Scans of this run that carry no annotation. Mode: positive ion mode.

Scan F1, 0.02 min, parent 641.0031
582.0169   30
602.0225   100
622.0360   23

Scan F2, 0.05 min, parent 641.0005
90.9760   21
602.0242   100
622.0211   22

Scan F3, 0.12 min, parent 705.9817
84.9594   8
602.0246   19
603.0341   5
622.0219   6
644.0126   100
645.0098   22
685.9752   7
705.9793   37

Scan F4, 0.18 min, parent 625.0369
477.9901   5
540.0059   12
622.0284   100
623.0309   17

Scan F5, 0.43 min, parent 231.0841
70.0647   23
96.0823   8
110.9751   6
114.0564   5
114.0923   6
124.0768   5
142.0860   100
143.0901   8
182.9956   5
229.1553   74

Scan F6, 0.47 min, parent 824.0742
203.0527   100
204.0568   9
205.0681   20
365.1067   8
644.0104   37
645.0107   6

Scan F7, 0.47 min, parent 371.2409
118.0863   47
167.1194   4
194.1287   8
195.1126   57
200.0409   4
237.1351   5
254.1607   100
255.1651   11
369.1150   4

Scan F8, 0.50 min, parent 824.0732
186.0918   9
203.0531   100
203.1178   7
204.0542   7
205.0675   18
365.1056   5
644.0091   32
645.0097   7

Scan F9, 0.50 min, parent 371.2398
118.0867   41
119.0883   5
194.1280   6
195.1132   63
196.1171   7
237.1345   5
254.1611   100
255.1632   13

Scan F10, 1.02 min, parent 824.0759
203.0527   100
204.0574   6
205.0677   20
644.0102   51
645.0094   11

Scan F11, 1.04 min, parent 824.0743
203.0529   100
204.0555   13
205.0686   18
644.0081   44
645.0127   7

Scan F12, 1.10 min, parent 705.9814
365.1085   7
602.0245   18
644.0103   100
645.0121   18
685.9984   5
705.9761   31

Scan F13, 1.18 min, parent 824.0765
146.0608   4
188.0707   44
203.0521   47
205.0666   10
205.0973   14
206.1010   4
622.0305   100
623.0307   12
644.0084   20

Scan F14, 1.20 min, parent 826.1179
188.0710   39
189.0714   4
203.0533   40
205.0668   8
205.0972   12
622.0286   100
623.0325   14
644.0082   15

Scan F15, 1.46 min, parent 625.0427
477.9883   4
540.0058   11
622.0283   100
623.0310   17

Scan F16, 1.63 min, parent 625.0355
477.9887   4
540.0061   11
622.0284   100
623.0314   17

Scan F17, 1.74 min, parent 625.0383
477.9893   4
540.0060   12
622.0288   100
623.0317   17

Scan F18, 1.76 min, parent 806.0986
185.0789   70
186.0820   4
644.0105   100
645.0117   20

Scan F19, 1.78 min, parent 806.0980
185.0784   80
186.0824   7
644.0114   100
645.0116   16
646.0182   4

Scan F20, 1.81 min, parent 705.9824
562.0096   6
602.0182   16
622.0192   5
644.0117   100
645.0142   17
646.0109   6
705.9810   41

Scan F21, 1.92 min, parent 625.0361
477.9901   4
540.0059   11
622.0287   100
623.0319   17

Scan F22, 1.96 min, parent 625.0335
540.0060   12
622.0286   100
623.0317   17

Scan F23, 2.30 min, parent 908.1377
185.0423   16
287.1110   100
288.1163   12
644.0029   6

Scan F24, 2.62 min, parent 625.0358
477.9895   4
540.0060   12
622.0287   100
623.0316   18

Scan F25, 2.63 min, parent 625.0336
477.9900   4
540.0059   12
622.0289   100
623.0314   17

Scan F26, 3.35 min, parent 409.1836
112.9933   3
120.0807   5
129.1025   4
138.0594   4
156.0655   3
164.1081   5
212.1287   7
230.1413   3
323.1957   9
409.1830   100

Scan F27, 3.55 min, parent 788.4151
241.1272   2
259.0916   2
269.1278   2
622.0322   3
657.3202   2
675.3266   5
676.3305   3
771.3824   6
772.3844   2
788.4128   100

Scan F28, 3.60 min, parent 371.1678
84.0809   7
86.0977   6
125.9887   6
129.1033   10
175.1196   6
185.0422   6
207.0996   4
229.9218   4
271.9350   7
371.1670   100

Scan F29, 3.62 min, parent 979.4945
216.0975   19
231.0983   20
628.2947   24
646.3005   23
711.3269   22
729.3467   30
747.3506   22
842.4305   41
860.4359   35
979.4915   100

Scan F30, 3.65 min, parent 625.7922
535.7618   18
536.2624   9
540.0075   11
541.0090   12
616.7883   31
617.2886   20
617.7902   8
622.0286   56
623.0320   100
624.0327   18

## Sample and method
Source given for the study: food metagenome
Instrument: maXis
Preparation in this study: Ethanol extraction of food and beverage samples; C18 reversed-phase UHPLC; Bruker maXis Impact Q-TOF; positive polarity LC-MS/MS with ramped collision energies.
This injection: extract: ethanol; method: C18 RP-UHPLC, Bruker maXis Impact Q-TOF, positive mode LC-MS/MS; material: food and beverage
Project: Global Foodomics dataset 3500
